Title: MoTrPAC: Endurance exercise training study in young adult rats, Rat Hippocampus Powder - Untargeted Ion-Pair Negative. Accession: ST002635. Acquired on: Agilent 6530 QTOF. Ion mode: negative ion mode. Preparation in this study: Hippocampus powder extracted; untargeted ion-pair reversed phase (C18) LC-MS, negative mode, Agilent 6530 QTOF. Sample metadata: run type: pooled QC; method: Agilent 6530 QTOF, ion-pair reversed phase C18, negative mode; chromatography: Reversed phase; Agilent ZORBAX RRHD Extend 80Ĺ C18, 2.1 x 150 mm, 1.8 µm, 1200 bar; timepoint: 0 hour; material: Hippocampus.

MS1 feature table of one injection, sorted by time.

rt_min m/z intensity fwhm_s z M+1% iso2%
15.78 805.438 2.0e3 8 - - -
15.78 947.521 1.3e3 31 - - -
15.78 912.489 1.2e3 29 - - -
15.78 965.533 1.2e3 31 - - -
15.78 1080.950 1.0e3 10 - - -
15.80 840.285 3.7e3 8 1 48 17
15.80 755.308 3.3e3 9 - - -
15.80 667.356 1.3e3 6 - - -
15.80 713.295 1.1e3 10 - - -
15.81 464.312 2.2e3 7 - - -
15.81 923.523 1.7e3 19 1 71 -
15.81 728.647 1.2e3 18 - - -
15.81 896.491 1.1e3 44 - - -
15.81 771.444 1.1e3 9 - - -
15.81 597.352 1.1e3 8 - - -
15.83 390.309 1.5e3 36 - - -
15.83 905.519 1.3e3 25 - - -
15.83 667.363 1.1e3 9 - - -
15.83 904.549 1.1e3 23 - - -
15.83 541.372 1.0e3 8 - - -
15.85 544.290 2.5e3 13 - - -
15.85 525.296 1.6e3 7 - - -
15.85 545.287 1.1e3 27 - - -
15.85 929.513 1.0e3 30 - - -
15.85 267.233 1.0e3 8 - - -
15.86 569.357 3.9e3 8 1 43 -
15.86 330.252 1.6e3 13 - - -
15.86 1032.367 1.2e3 9 1 66 -
15.86 932.530 1.1e3 33 - - -
15.88 566.383 2.3e3 10 - - -
15.88 414.227 1.5e3 12 - - -
15.88 949.534 1.3e3 21 - - -
15.90 401.899 3.0e3 19 - - -
15.90 596.356 2.5e3 11 1 33 21
15.90 610.371 1.7e3 11 - - -
15.90 390.226 1.3e3 15 - - -
15.90 566.101 1.3e3 27 - - -
15.90 1040.038 1.2e3 76 - - -
15.90 698.426 1.1e3 6 - - -
15.90 821.034 1.0e3 42 - - -
15.91 305.248 3.6e3 6 1 26 -
15.93 712.440 2.0e3 6 - - -
15.93 701.400 1.5e3 9 1 68 -
15.93 877.498 1.3e3 6 - - -
15.93 1039.229 1.2e3 12 - - -
15.95 552.351 3.3e3 8 - - -
15.95 715.416 3.1e3 8 1 52 -
15.95 1160.129 2.6e3 7 1 34 -
15.95 747.418 1.3e3 8 - - -
15.95 387.252 1.2e3 6 - - -
15.95 680.415 1.1e3 13 - - -
15.95 910.993 1.1e3 13 - - -
15.95 744.287 1.0e3 9 - - -
15.96 820.219 4.3e3 7 1 29 -
15.96 562.313 4.2e3 7 1 26 -
15.96 990.176 3.6e3 7 1 36 -
15.96 905.197 3.5e3 6 1 30 -
15.96 283.264 2.9e3 12 - - -
15.96 562.357 2.6e3 8 1 38 -
15.96 1075.153 2.2e3 7 1 40 30
15.96 574.333 1.8e3 9 - - -
15.96 390.310 1.2e3 5 - - -
15.96 451.285 1.2e3 7 - - -
15.96 732.269 1.1e3 5 - - -
15.96 829.263 1.0e3 9 - - -
15.98 465.323 3.3e3 6 1 38 -
15.98 556.342 1.7e3 5 - - -
15.98 644.322 1.6e3 5 - - -
15.98 905.507 1.3e3 11 - - -
15.98 647.290 1.2e3 10 - - -
15.98 499.363 1.1e3 10 - - -
16.00 1088.648 1.8e3 6 1 66 -
16.00 1173.626 1.6e3 5 - - -
16.00 789.444 1.4e3 6 1 59 -
16.01 1003.672 2.9e3 7 1 58 -
16.01 568.365 2.1e3 6 - - -
16.01 508.339 1.9e3 13 1 32 -
16.01 558.330 1.4e3 9 - - -
16.01 834.335 1.3e3 10 - - -
16.01 1105.739 1.2e3 7 1 71 -
16.01 834.530 1.0e3 7 - - -
16.03 611.525 3.5e3 8 1 57 -
16.03 749.359 2.3e3 8 1 37 -
16.03 143.992 2.1e3 15 - - -
16.03 746.383 1.6e3 7 - - -
16.03 1051.517 1.3e3 10 1 43 -
16.03 661.542 1.1e3 4 - - -
16.04 506.325 2.9e3 9 1 37 -
16.04 837.309 1.8e3 10 1 47 -
16.04 945.573 1.7e3 7 1 54 -
16.04 923.865 1.3e3 9 - - -
16.04 1056.815 1.1e3 4 - - -
16.04 591.301 1.1e3 11 - - -
16.04 893.680 1.1e3 4 - - -
16.04 439.139 1.1e3 8 - - -
16.04 919.313 1.0e3 8 - - -
16.06 860.600 4.0e3 6 1 62 19
16.06 504.217 3.9e3 9 1 37 -
16.06 618.433 3.7e3 7 1 44 -
16.06 863.573 3.6e3 7 1 57 -
16.06 501.242 2.9e3 9 - - -
16.06 507.191 2.6e3 8 - - -
16.06 697.460 1.8e3 5 1 33 -
16.06 583.246 1.7e3 8 - - -
16.06 586.531 1.7e3 7 - - -
16.06 948.551 1.5e3 6 - - -
16.06 718.422 1.2e3 21 - - -
16.06 568.356 1.2e3 12 - - -
16.08 752.331 2.9e3 9 1 42 -
16.08 437.144 2.8e3 8 - - -
16.08 811.676 2.3e3 6 1 71 -
16.08 1181.197 2.2e3 13 1 50 -
16.08 700.434 2.1e3 6 - - -
16.08 586.221 1.8e3 10 - - -
16.08 589.194 1.6e3 10 - - -
16.08 592.171 1.2e3 7 - - -
16.08 810.490 1.0e3 18 - - -
16.08 703.412 1.0e3 5 - - -
16.09 425.188 3.6e3 8 1 28 -
16.09 1012.246 1.6e3 12 - - -
16.09 510.166 1.2e3 8 - - -
16.09 590.346 1.1e3 13 - - -
16.11 651.077 1.2e3 10 - - -
16.11 528.474 1.1e3 12 - - -
16.13 1036.255 1.1e3 10 - - -
16.14 866.301 1.8e3 7 1 37 -
16.14 696.345 1.8e3 10 - - -
16.14 781.321 1.8e3 6 - - -
16.14 644.446 1.6e3 7 - - -
16.14 951.279 1.2e3 10 - - -
16.14 604.363 1.1e3 14 - - -
16.16 641.474 1.9e3 6 1 49 -
16.16 732.454 1.8e3 10 1 65 -
16.16 669.461 1.7e3 8 - - -
16.16 417.247 1.5e3 6 - - -
16.16 609.487 1.3e3 5 - - -
16.16 568.318 1.2e3 9 - - -
16.18 868.064 1.8e3 50 - - -
16.18 536.183 1.5e3 7 - - -
16.18 498.246 1.3e3 8 - - -
16.18 618.182 1.3e3 9 - - -
16.18 889.584 1.2e3 6 1 65 -
16.18 830.628 1.2e3 5 - - -
16.18 429.209 1.1e3 5 - - -
16.18 854.625 1.1e3 6 - - -
16.19 533.207 3.1e3 7 1 33 -
16.19 494.297 2.4e3 10 1 53 -
16.19 527.258 2.4e3 10 1 43 -
16.19 463.160 2.2e3 8 - - -
16.19 889.723 1.9e3 6 1 65 -
16.19 615.211 1.8e3 7 - - -
16.19 414.271 1.6e3 5 - - -
16.19 717.505 1.6e3 6 - - -
16.19 612.235 1.5e3 7 - - -
16.19 886.611 1.3e3 10 1 77 -
16.21 530.232 3.8e3 8 1 34 -
16.21 413.268 3.1e3 9 - - -
16.21 907.530 2.2e3 13 - - -
16.21 752.466 1.5e3 7 - - -
16.21 749.489 1.4e3 5 - - -
16.21 609.261 1.3e3 9 - - -
16.21 755.445 1.3e3 6 - - -
16.21 950.884 1.1e3 10 - - -
16.23 423.259 1.1e3 10 - - -
16.24 611.544 2.4e3 9 - - -
16.24 949.539 1.3e3 7 3 101 -
16.28 634.270 3.4e3 10 1 46 -
16.28 889.202 2.5e3 7 1 33 -
16.28 974.180 2.3e3 7 1 30 -
16.28 1038.018 1.8e3 60 - - -
16.28 898.508 1.6e3 38 1 61 -
16.28 1059.159 1.5e3 11 - - -
16.28 1144.134 1.4e3 9 - - -
16.29 549.292 4.3e3 8 1 46 -
16.29 719.247 3.1e3 9 1 24 -
16.29 804.225 2.8e3 8 1 26 -
16.29 546.317 1.7e3 10 - - -
16.29 824.606 1.6e3 40 - - -
16.29 856.527 1.1e3 22 - - -
16.31 435.288 3.1e3 7 - - -
16.31 578.350 1.6e3 6 1 48 -
16.31 933.542 1.5e3 33 - - -
16.33 569.357 1.4e3 16 - - -
16.34 790.584 2.0e3 10 - - -
16.34 1189.449 1.3e3 16 - - -
16.34 580.115 1.1e3 6 - - -
16.36 804.635 1.3e3 7 - - -
16.36 490.334 1.2e3 9 - - -
16.36 629.449 1.0e3 7 - - -
16.38 444.316 2.9e3 8 1 36 -
16.38 828.502 1.1e3 61 - - -
16.39 1049.013 2.1e3 7 2 88 -
16.39 810.492 1.1e3 16 - - -
16.41 604.364 2.9e3 6 1 58 -
16.41 492.320 1.8e3 31 - - -
16.41 568.315 1.3e3 15 - - -
16.43 599.367 1.0e3 9 - - -
16.44 486.876 3.3e3 41 - - -
16.44 889.522 2.2e3 23 1 66 -
16.44 1122.996 1.8e3 56 - - -
